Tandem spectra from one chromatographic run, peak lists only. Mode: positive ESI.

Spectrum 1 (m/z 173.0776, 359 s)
173.077 999
155.968 204
149.942 181
86.094 116
130.931 112
153.988 96
154.872 96
136.964 89
153.961 85
100.080 81
101.937 62
133.931 58
159.940 54

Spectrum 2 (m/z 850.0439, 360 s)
808.002 999
184.073 444
808.979 202
473.823 147
676.972 140
195.111 125
380.107 125
524.254 125
494.189 121
181.991 110
205.094 110
685.256 110
305.988 103
675.568 99

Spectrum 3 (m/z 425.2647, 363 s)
425.267 999
257.107 70
278.812 65
277.054 61
413.928 61
339.260 59
133.065 55
228.977 55
423.270 53
185.117 51
200.008 46
422.766 46
302.002 44
353.036 44

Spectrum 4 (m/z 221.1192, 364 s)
221.117 999
182.138 102
158.010 94
93.059 87
153.001 87
175.114 87
122.105 82
95.081 79
184.097 79
92.055 77
105.071 77
125.067 77
147.115 72
194.021 72

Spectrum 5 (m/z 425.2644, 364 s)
425.264 999
367.195 76
267.273 63
305.896 63
144.982 57
422.772 54
394.744 52
140.999 49
278.845 46
117.069 44
198.968 44
80.947 42
242.018 34
376.827 32

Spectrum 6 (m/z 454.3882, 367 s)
454.391 999
85.027 147
313.275 53
157.044 36
409.131 33
452.860 31
391.966 30
372.213 29
245.130 28
330.094 27
411.211 26
381.103 25
172.951 25
361.786 24

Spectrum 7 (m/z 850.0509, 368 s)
808.004 999
850.046 508
809.025 125
811.006 105
451.978 98
318.120 93
828.945 85
120.074 83
641.354 83
120.059 80
135.002 80
605.163 80
675.965 80
808.991 80

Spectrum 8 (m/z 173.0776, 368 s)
173.077 999
155.973 178
90.949 132
130.965 116
145.066 116
150.961 105
143.997 101
89.937 97
154.976 89
131.933 85
148.976 81
133.929 62

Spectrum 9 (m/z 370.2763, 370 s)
370.276 999
266.288 129
85.111 104
119.086 104
246.994 101
306.894 93
111.117 90
82.939 86
267.293 86
283.239 86
287.086 86
145.013 83
366.908 83
324.167 79

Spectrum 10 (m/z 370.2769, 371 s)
370.277 999
266.281 166
345.830 132
267.261 125
155.086 117
354.273 114
327.237 110
236.141 106
263.002 102
286.871 98
95.086 91
124.060 91
156.076 87
328.069 83

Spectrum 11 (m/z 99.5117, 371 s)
97.010 999
83.997 231
88.022 213

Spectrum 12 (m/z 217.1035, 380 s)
217.105 999
135.927 105
193.017 102
153.939 84
194.981 76
198.912 69
121.062 62
174.953 47

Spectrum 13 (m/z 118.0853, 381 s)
118.086 999
113.965 73

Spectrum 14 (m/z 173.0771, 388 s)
173.076 999
132.960 124
131.956 117
167.962 117
129.069 94
154.965 80
169.954 67
138.961 54
149.936 54

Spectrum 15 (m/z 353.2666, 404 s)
353.264 999
329.167 118
313.299 111
350.759 95
332.231 76
311.151 67
351.291 67
171.033 65
314.146 65
230.139 60
262.131 60
142.998 58
154.999 58
298.150 58

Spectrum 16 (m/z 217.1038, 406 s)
217.105 999
133.928 171
207.938 144
87.041 97
200.976 93
194.962 86
173.169 82
189.129 78
174.120 62
167.020 58
195.972 54
136.926 43

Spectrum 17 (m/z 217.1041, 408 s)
217.102 999
113.962 80
152.937 73
174.954 51

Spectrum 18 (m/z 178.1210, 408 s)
137.921 999
155.971 727
148.084 697
84.114 575
161.091 545
135.922 454
161.964 394

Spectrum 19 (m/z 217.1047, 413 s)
217.104 999
151.945 113
213.175 95
207.124 79
192.973 74
195.964 74
133.929 71
95.088 69
132.951 40

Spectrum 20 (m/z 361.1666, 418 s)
361.163 999
359.168 446
167.004 372
177.024 367
140.980 348
211.027 338
169.015 333
225.030 318
231.043 289
116.985 284
215.006 279
223.023 274
205.018 260
159.011 255

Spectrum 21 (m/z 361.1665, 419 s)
361.172 999
185.010 456
229.044 386
211.027 315
359.171 307
181.018 285
140.982 267
164.992 259
155.001 245
219.053 228
250.046 228
277.077 223
167.004 219
153.989 215

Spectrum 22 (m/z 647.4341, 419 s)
343.193 999
361.204 696
344.197 243
362.207 120
647.436 55

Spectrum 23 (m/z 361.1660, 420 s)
361.165 999
140.986 380
263.057 273
213.019 271
181.013 227
359.168 204
155.000 176
203.019 153
184.989 150
231.030 147
225.042 144
183.029 141
174.986 135
211.024 135

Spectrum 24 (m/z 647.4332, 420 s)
343.194 999
361.205 362
344.198 253
362.203 89
647.432 47
345.205 32

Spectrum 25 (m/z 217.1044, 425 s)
217.103 999
204.954 174
138.088 107
101.068 87
167.029 87
81.070 84
156.968 74
151.940 57

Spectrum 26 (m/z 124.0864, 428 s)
124.085 999
115.960 170

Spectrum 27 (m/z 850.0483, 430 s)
807.998 999
850.055 266
809.003 238
655.968 152
184.076 140
807.891 101
299.920 91
359.954 86
694.002 81
383.208 76
734.523 76
305.073 74
847.451 74
173.988 68

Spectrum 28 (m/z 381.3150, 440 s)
381.315 999
363.300 414
293.223 231
165.071 207
365.287 207
156.091 199
170.894 166
165.167 162
189.167 158
81.069 142
171.113 134
167.002 130
332.001 130
149.130 114

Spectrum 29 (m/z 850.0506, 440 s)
807.996 999
850.040 418
808.996 226
245.941 181
810.018 124
755.358 122
285.251 119
651.528 97
315.090 92
309.982 85
813.317 85
144.004 82
656.014 77
667.442 77

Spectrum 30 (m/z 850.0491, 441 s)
808.002 999
850.051 498
675.973 136
655.978 125
287.991 107
832.479 107
628.821 104
245.936 101
741.937 101
431.950 98
393.080 90
709.580 90
638.887 87
411.942 84

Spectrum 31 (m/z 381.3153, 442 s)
381.312 999
215.140 229
227.143 175
363.304 138
145.103 131
209.132 124
222.140 111
165.072 108
251.180 108
220.070 104
156.143 94
247.979 94
269.045 94
296.148 94

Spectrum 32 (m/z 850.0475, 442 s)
807.996 999
850.048 277
675.978 174
809.001 123
216.961 92
176.072 87
334.134 84
847.596 78
209.131 76
451.960 76
620.644 76
245.935 73
749.713 73
808.381 73

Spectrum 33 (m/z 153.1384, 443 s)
153.137 999
136.033 119
134.071 107

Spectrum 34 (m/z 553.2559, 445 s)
553.255 999
527.992 107
309.102 68
175.987 64
455.465 64
531.346 60
537.001 60
537.495 60
151.097 55
453.053 55
177.120 53
387.259 53
416.784 53
468.949 53

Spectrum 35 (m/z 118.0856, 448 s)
118.085 999
117.960 469
116.971 211
117.068 75
118.117 55

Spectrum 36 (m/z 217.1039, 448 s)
217.104 999
133.927 137
180.120 106
174.899 100
151.941 72
153.938 72
192.956 62
137.984 51

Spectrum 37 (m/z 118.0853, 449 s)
118.086 999
94.939 64

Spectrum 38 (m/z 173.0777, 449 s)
173.077 999
156.976 193
132.106 104
153.963 104
133.927 89
150.947 81
126.963 66
168.013 42

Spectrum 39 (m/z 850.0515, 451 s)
807.994 999
850.053 293
809.014 288
451.964 185
675.975 139
655.987 106
490.988 91
138.055 86
471.966 81
550.490 78
799.549 76
96.913 71
183.944 68
279.009 68

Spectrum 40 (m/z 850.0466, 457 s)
808.005 999
850.047 694
184.076 236
809.027 233
147.942 167
656.744 142
662.824 124
283.017 105
622.972 105
258.001 98
506.477 98
809.160 98
812.021 98
783.918 94

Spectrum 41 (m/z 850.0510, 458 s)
807.991 999
850.052 627
184.073 186
551.717 158
471.960 134
451.951 131
803.402 127
809.003 124
563.961 121
549.482 117
813.507 114
810.007 110
811.036 110
264.264 103

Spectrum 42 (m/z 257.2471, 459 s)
257.243 999
233.891 157
131.109 144
95.083 118
209.981 111
125.098 104
201.184 104
87.043 91
171.112 91
150.965 82
84.086 78
117.089 75
123.116 69
237.223 65

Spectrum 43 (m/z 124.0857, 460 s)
124.086 999
84.958 136
84.043 84

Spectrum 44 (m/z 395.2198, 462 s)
367.202 999
349.186 945
372.199 769
331.180 612
393.195 407
353.285 362
174.990 348
189.006 348
173.011 338
170.999 328
128.983 309
140.991 309
369.196 289
373.200 289

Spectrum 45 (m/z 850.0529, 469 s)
808.004 999
850.043 401
184.070 299
809.004 206
635.989 154
563.958 139
543.952 119
675.982 119
232.967 96
694.011 87
809.142 87
543.988 84
549.499 84
583.961 84

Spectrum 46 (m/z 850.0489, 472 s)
807.999 999
850.049 315
809.015 173
695.964 130
675.979 127
313.273 122
655.975 112
229.923 103
507.494 100
543.966 78
763.436 78
154.994 73
809.994 73
314.178 71

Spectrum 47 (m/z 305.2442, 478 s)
305.246 999
181.081 102
257.876 102
138.913 98
229.024 82
115.116 69
156.891 65
258.269 36

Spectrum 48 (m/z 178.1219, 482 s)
178.120 999
119.049 111
97.969 92
159.970 89
125.962 79
137.831 70
124.983 67
138.002 57
123.132 41

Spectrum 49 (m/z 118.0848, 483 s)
118.085 999
76.924 95
85.962 75
100.077 75
85.951 50

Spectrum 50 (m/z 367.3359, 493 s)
367.337 999
81.069 161
365.142 128
365.199 121
83.082 111
85.100 111
365.296 111
227.178 107
346.370 103
364.237 100
364.799 96
130.074 89
132.088 78
144.994 75

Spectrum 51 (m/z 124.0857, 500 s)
124.086 999
122.030 106
111.945 80
83.061 74
82.938 64
116.971 51

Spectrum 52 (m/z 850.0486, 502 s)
808.003 999
808.997 220
850.042 220
184.076 205
675.990 175
359.952 170
185.945 149
524.511 131
268.934 128
277.976 107
847.594 107
262.252 104
80.947 101
378.226 98

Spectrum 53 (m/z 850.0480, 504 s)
808.009 999
808.992 330
850.045 269
303.988 224
305.984 184
265.989 171
216.990 163
89.061 159
784.141 155
808.164 135
834.511 130
242.912 122
359.950 122
236.962 118

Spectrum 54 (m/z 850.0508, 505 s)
808.000 999
675.998 275
850.057 180
184.076 168
523.962 147
811.444 119
317.937 113
268.007 110
543.956 110
167.938 107
339.938 104
846.475 104
671.600 101
253.970 98

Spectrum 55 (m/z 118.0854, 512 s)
118.087 999
117.958 121
117.985 102
118.065 68
116.957 58

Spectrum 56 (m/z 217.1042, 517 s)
217.104 999
161.079 121
174.956 103
135.923 95
186.953 95
176.951 86
133.928 52

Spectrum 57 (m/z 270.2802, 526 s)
270.281 999
251.157 125
211.979 104
210.041 99
225.124 99
121.101 78
208.894 52

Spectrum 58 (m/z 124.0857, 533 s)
124.087 999
97.078 81
83.062 54
119.960 47
113.965 45

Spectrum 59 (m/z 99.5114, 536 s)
99.513 999
97.014 675
87.004 405

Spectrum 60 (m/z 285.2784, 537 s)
285.282 999
225.884 104
204.071 98
233.914 86
275.022 83
111.120 80
281.897 80
256.888 77
205.189 74
233.891 70
242.861 70
251.907 67
83.086 55
276.874 46

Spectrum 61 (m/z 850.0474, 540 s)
807.998 999
809.010 160
184.078 130
675.968 100
175.986 89
267.911 73
478.308 71
284.920 69
226.017 67
663.488 67
299.923 65
655.984 65
405.157 61
451.935 61

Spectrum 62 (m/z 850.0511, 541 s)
807.997 999
850.045 421
809.000 249
305.981 182
635.998 163
667.525 134
809.997 121
227.917 118
285.009 115
309.014 112
675.983 105
80.023 102
474.161 96
806.321 93

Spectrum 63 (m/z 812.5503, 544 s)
184.073 999
627.530 219
810.593 160
628.549 96
809.597 96
812.546 68
185.075 66
341.308 62
625.524 56
626.520 55
117.066 44
810.543 44
146.983 38
630.543 38

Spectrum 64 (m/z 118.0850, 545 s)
118.085 999
85.939 59
90.946 52

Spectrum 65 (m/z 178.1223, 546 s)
178.125 999
90.047 134
136.084 75
119.135 50

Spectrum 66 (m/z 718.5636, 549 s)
184.072 999
577.518 204
718.566 186
185.074 53
578.519 53
125.002 39

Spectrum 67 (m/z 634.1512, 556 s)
634.154 999
223.071 264
372.098 174
356.069 152
358.072 141
449.078 130
135.003 126
456.820 111
229.006 108
632.376 108
287.011 104
300.042 104
133.086 97
279.159 93

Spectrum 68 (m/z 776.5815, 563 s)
184.072 999
776.582 194
758.561 80
774.578 62
385.271 50
185.074 48
772.583 41
773.586 35
693.989 33
392.314 30

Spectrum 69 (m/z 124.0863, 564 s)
124.085 999
123.052 181
123.096 116
123.075 72
124.037 72

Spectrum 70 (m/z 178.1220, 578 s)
178.124 999
119.050 126
115.054 80
137.925 72
159.113 59
137.957 44

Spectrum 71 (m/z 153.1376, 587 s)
153.137 999
111.067 112
141.013 86
136.071 81

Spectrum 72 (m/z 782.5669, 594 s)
782.569 999
184.072 526
146.981 262
723.494 146
599.498 135
600.502 102
577.515 94
779.540 80
724.494 68
578.520 67
185.078 48
86.097 45
780.559 43
778.543 32

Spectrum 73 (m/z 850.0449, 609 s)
807.999 999
184.070 467
850.044 333
782.564 204
809.015 181
283.992 147
734.579 121
523.955 119
305.981 114
723.499 111
341.299 103
504.343 98
675.971 98
146.982 95

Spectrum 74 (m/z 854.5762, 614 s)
184.073 999
854.568 296
305.978 64
185.076 57
807.995 40
283.994 38
808.992 31
851.566 30

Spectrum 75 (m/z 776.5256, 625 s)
184.071 999
776.520 252
146.981 225
723.499 182
478.327 111
185.075 109
773.525 108
577.525 90
593.451 88
124.997 86
774.536 74
774.594 72
717.440 68
599.509 67

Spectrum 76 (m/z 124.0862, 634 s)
124.086 999
83.059 31

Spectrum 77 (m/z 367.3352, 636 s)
367.337 999
147.115 197
161.130 193
123.114 145
365.146 140
159.117 121
231.203 119
137.135 117
189.159 117
81.070 114
164.158 109
121.102 105
213.155 93
285.252 88

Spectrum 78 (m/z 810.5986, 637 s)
184.072 999
810.603 665
808.577 175
627.535 136
628.536 62
807.583 58
186.077 50
807.530 37
185.076 36
749.507 32
806.579 32
625.519 31
629.531 30

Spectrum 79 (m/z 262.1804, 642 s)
262.178 999
177.110 115
138.099 72
206.102 69
260.166 69
131.062 63

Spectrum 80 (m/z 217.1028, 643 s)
217.103 999
174.956 130
97.075 106
145.089 94
175.952 86

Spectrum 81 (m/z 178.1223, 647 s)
178.120 999
119.048 176
91.056 92
121.089 50
155.924 44
121.963 40
151.120 38

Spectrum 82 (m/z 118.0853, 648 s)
118.086 999
76.932 62

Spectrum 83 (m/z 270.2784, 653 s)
270.281 999
253.210 223
137.048 153
226.141 124
268.104 114
268.228 109
181.067 104
268.258 104
268.061 64

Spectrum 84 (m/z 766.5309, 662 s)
623.504 999
764.523 719
184.072 633
624.507 477
763.603 200
762.594 183
185.075 106
625.513 89
766.526 78
239.238 51
186.078 41
313.275 40
124.998 39
578.523 37

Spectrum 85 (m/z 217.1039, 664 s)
217.104 999
177.078 130
97.104 126
190.091 110
160.074 94

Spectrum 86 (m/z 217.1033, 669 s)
217.105 999
174.959 105
133.930 101
175.959 69
137.079 60
109.958 36
200.076 36
175.083 32

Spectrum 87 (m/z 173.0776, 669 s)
173.076 999
122.073 162
90.055 147
133.928 98
103.046 90

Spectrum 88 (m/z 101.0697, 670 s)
101.070 999
98.007 103
89.002 72

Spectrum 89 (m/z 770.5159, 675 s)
770.515 999
184.073 441
626.525 295
727.465 287
728.476 281
767.553 167
629.505 159
164.006 157
627.526 130
625.516 118
279.268 97
766.538 90
371.101 87
629.554 86

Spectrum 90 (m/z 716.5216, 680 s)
575.505 999
716.527 585
184.072 429
576.506 423
577.504 112
308.293 92
575.438 90
237.220 87
311.249 72
280.255 64
265.254 61
462.307 56
247.242 50
95.085 47

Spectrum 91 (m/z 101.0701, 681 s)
101.069 999
97.514 85
98.508 74

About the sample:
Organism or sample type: Mus musculus
Mass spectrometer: maXis
Preparation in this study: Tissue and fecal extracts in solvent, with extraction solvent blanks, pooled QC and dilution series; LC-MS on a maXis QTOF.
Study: CalTech murine model autism study
